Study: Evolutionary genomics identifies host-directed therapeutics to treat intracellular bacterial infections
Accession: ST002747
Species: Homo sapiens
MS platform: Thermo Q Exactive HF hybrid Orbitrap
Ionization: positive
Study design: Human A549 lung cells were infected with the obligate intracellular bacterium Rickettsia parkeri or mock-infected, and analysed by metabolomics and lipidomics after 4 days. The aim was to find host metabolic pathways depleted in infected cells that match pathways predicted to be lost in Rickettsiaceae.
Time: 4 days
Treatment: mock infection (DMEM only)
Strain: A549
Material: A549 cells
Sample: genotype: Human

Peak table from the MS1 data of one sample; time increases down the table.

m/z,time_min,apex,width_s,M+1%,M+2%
192.047,5.40,4.0e5,8,-,-
134.081,5.40,3.6e5,11,-,-
452.277,5.40,3.5e5,6,-,-
173.092,5.40,2.6e5,8,-,-
196.159,5.40,2.5e5,5,-,-
435.009,5.41,4.0e5,9,20,-
285.994,5.41,3.9e5,15,-,-
362.185,5.42,2.6e5,5,-,-
97.969,5.42,2.7e5,23,-,-
302.196,5.43,1.8e6,5,19,-
162.076,5.43,5.1e5,16,-,-
191.056,5.43,5.0e5,5,-,-
174.022,5.43,5.0e5,10,-,-
191.059,5.43,4.2e5,10,-,-
83.060,5.46,1.9e6,3,-,-
123.055,5.46,1.9e6,78,-,-
132.102,5.46,1.5e6,23,-,-
191.040,5.46,4.9e5,8,-,-
487.352,5.46,3.0e5,5,30,-
219.134,5.46,2.6e5,4,-,-
470.986,5.46,2.3e5,7,-,-
524.371,5.46,2.4e6,3,29,7
480.308,5.46,5.6e5,7,26,-
293.191,5.46,5.0e5,4,38,-
334.295,5.46,4.6e5,4,27,-
318.148,5.46,3.5e5,8,-,-
100.076,5.47,2.1e6,5,-,-
77.039,5.47,2.5e5,2,-,-
287.233,5.47,2.4e5,3,-,-
180.069,5.48,4.8e5,8,-,-
585.374,5.48,3.3e5,6,38,-
522.355,5.49,2.1e6,4,31,-
454.293,5.49,5.7e5,6,28,-
155.054,5.49,4.3e5,7,-,-
169.257,5.49,2.2e6,3,5,-
114.066,5.49,1.2e6,4,-,-
68.130,5.49,1.1e6,5,-,-
66.115,5.49,8.7e5,5,-,-
304.186,5.49,4.6e5,3,-,-
104.071,5.49,4.0e5,8,-,-
76.076,5.50,1.3e6,2,-,-
214.100,5.51,3.8e5,8,-,-
216.095,5.51,3.0e5,53,-,-
77.039,5.51,2.4e5,2,-,-
84.126,5.51,4.8e5,5,-,-
100.076,5.53,2.0e6,9,-,-
112.112,5.54,2.2e6,3,-,-
152.047,5.54,2.1e6,7,-,-
144.982,5.54,1.6e6,51,-,-
127.073,5.54,1.2e6,7,-,-
114.066,5.54,9.7e5,5,-,-
313.154,5.54,9.4e5,4,22,-
508.376,5.54,8.2e5,2,29,-
244.154,5.54,6.6e5,4,16,-
440.313,5.54,5.2e5,6,22,-
495.327,5.54,4.8e5,4,-,-
344.218,5.54,4.3e5,4,13,-
510.392,5.54,3.7e5,4,36,-
148.043,5.54,3.4e5,25,-,-
392.184,5.54,2.3e5,2,-,-
214.102,5.55,4.3e5,9,-,-
77.039,5.55,2.6e5,5,-,-
259.147,5.56,5.2e5,6,12,-
214.080,5.56,4.9e5,21,-,-
217.088,5.56,3.6e5,54,-,-
241.227,5.57,4.4e5,6,16,-
466.329,5.57,3.3e5,3,27,-
152.047,5.58,1.9e6,4,7,37
196.161,5.58,2.5e5,5,-,-
294.144,5.59,2.7e5,4,19,-
304.186,5.60,3.3e5,4,17,-
61.040,5.60,1.2e6,28,-,-
309.144,5.60,2.3e5,5,-,-
468.308,5.61,1.4e6,3,24,4
133.072,5.61,5.1e5,12,-,-
502.292,5.62,2.3e5,3,29,-
438.298,5.63,2.1e6,3,20,-
112.112,5.63,2.0e6,36,-,-
83.060,5.63,1.6e6,4,-,-
426.169,5.63,7.2e5,3,21,-
102.055,5.64,1.0e6,3,6,-
77.039,5.64,2.6e5,5,-,-
116.071,5.65,7.8e5,26,8,-
80.049,5.65,5.5e5,8,-,-
352.165,5.65,2.6e5,5,-,-
114.066,5.65,1.0e6,5,-,-
133.097,5.65,2.7e5,6,-,-
480.308,5.65,2.5e5,4,28,-
132.102,5.66,9.7e5,12,-,-
130.086,5.66,5.6e5,6,9,-
352.186,5.66,2.2e5,2,-,-
762.527,5.67,1.6e6,7,-,-
114.091,5.67,9.3e5,48,-,-
205.118,5.67,7.5e5,6,11,-
357.213,5.67,6.1e5,3,13,-
760.512,5.67,5.3e5,7,38,-
380.181,5.67,3.3e5,6,-,-
74.071,5.67,4.9e5,5,-,-
878.574,5.67,3.0e5,9,-,-
100.076,5.68,2.1e6,11,-,-
387.223,5.68,8.6e5,5,20,-
214.101,5.69,3.2e5,8,-,-
127.123,5.70,1.7e6,2,-,-
84.081,5.70,1.1e6,5,-,-
290.171,5.71,2.5e6,3,14,-
88.076,5.71,2.4e6,7,4,-
60.064,5.71,9.7e5,6,-,-
734.496,5.71,6.4e5,6,38,12
130.097,5.71,5.4e5,6,-,-
374.228,5.71,2.8e5,5,20,-
880.589,5.71,2.6e5,7,41,-
432.282,5.71,2.4e5,5,-,-
452.277,5.71,2.2e5,6,24,-
482.324,5.72,1.5e6,3,27,4
137.141,5.72,3.9e5,5,-,-
135.129,5.72,3.6e5,5,-,-
60.058,5.72,3.1e5,24,-,-
305.218,5.72,2.2e5,4,-,-
185.165,5.72,8.1e5,6,13,-
83.060,5.73,1.3e6,8,-,-
127.123,5.74,2.5e6,3,8,-
345.213,5.74,6.2e5,8,16,-
480.308,5.74,4.6e5,3,25,-
220.137,5.75,6.9e5,6,-,-
430.266,5.75,5.3e5,4,26,-
403.255,5.75,4.8e5,3,20,-
214.099,5.75,3.7e5,3,-,-
90.091,5.75,1.2e6,5,-,-
812.543,5.75,6.6e5,4,47,-
134.118,5.77,1.2e6,5,8,-
814.558,5.77,4.3e5,4,-,-
444.281,5.77,3.2e5,3,28,-
116.107,5.77,2.9e5,8,-,-
454.293,5.78,6.2e5,3,24,-
259.147,5.78,2.4e5,6,-,-
788.543,5.79,1.6e6,3,52,-
214.080,5.79,5.0e5,12,-,-
512.334,5.79,3.4e5,5,27,-
786.528,5.79,3.2e5,3,52,-
196.161,5.79,3.2e5,6,-,-
173.128,5.79,3.2e5,6,-,-
313.155,5.79,1.6e6,4,20,-
498.355,5.79,2.7e5,7,26,-
389.239,5.80,8.6e5,3,15,-
760.512,5.81,7.5e5,4,46,-
214.101,5.81,3.6e5,5,-,-
77.039,5.81,3.1e5,19,-,-
440.313,5.82,5.6e5,3,21,-
627.534,5.82,3.0e5,3,50,-
305.116,5.82,2.8e5,11,-,-
90.091,5.83,1.1e6,3,-,-
262.111,5.83,6.7e5,6,17,11
629.550,5.83,4.2e5,3,41,-
298.114,5.84,2.0e6,6,12,-
100.076,5.84,2.0e6,2,-,-
734.496,5.84,1.4e6,3,42,13
103.061,5.84,1.1e6,3,-,-
878.574,5.84,1.0e6,3,47,-
344.254,5.84,9.7e5,4,22,-
152.057,5.84,8.3e5,6,-,-
196.165,5.84,5.7e5,3,21,-
876.559,5.84,4.2e5,3,39,-
337.142,5.84,3.4e5,11,21,-
705.583,5.84,2.8e5,6,-,-
228.171,5.84,2.7e5,5,-,-
760.584,5.84,2.6e5,9,54,-
274.176,5.84,2.6e6,6,14,-
346.197,5.84,5.4e5,3,19,-
324.155,5.84,3.2e5,5,-,-
358.207,5.84,3.0e5,5,23,-
196.161,5.84,2.7e5,9,-,-
317.182,5.85,4.7e5,5,-,-
100.076,5.87,2.0e6,2,-,-
83.060,5.87,1.1e6,3,-,-
352.165,5.87,4.0e5,4,21,-
332.181,5.87,3.2e5,3,-,-
60.058,5.87,2.6e5,2,-,-
191.103,5.87,1.4e6,6,9,-
880.589,5.87,9.0e5,4,61,22
506.261,5.87,6.2e5,3,28,-
240.102,5.87,6.1e5,6,15,-
102.091,5.87,4.8e5,13,-,-
275.142,5.87,4.5e5,7,13,-
471.281,5.87,2.3e5,6,25,-
215.088,5.88,2.6e5,5,-,-
852.559,5.89,6.4e5,4,52,-
304.186,5.89,4.4e5,5,-,-
112.051,5.90,7.2e5,12,-,-
854.573,5.90,3.5e5,4,50,-
123.121,5.90,2.5e5,8,-,-
100.076,5.91,2.1e6,7,-,-
114.091,5.91,8.1e5,56,-,-
72.081,5.91,5.3e5,17,-,-
314.181,5.91,5.1e5,6,13,-
102.128,5.91,1.8e6,5,-,-
102.055,5.91,6.8e5,6,-,-
130.050,5.91,4.1e5,7,-,-
552.248,5.91,2.2e5,4,31,-
84.081,5.93,3.7e5,3,-,-
60.045,5.94,5.8e5,20,-,-
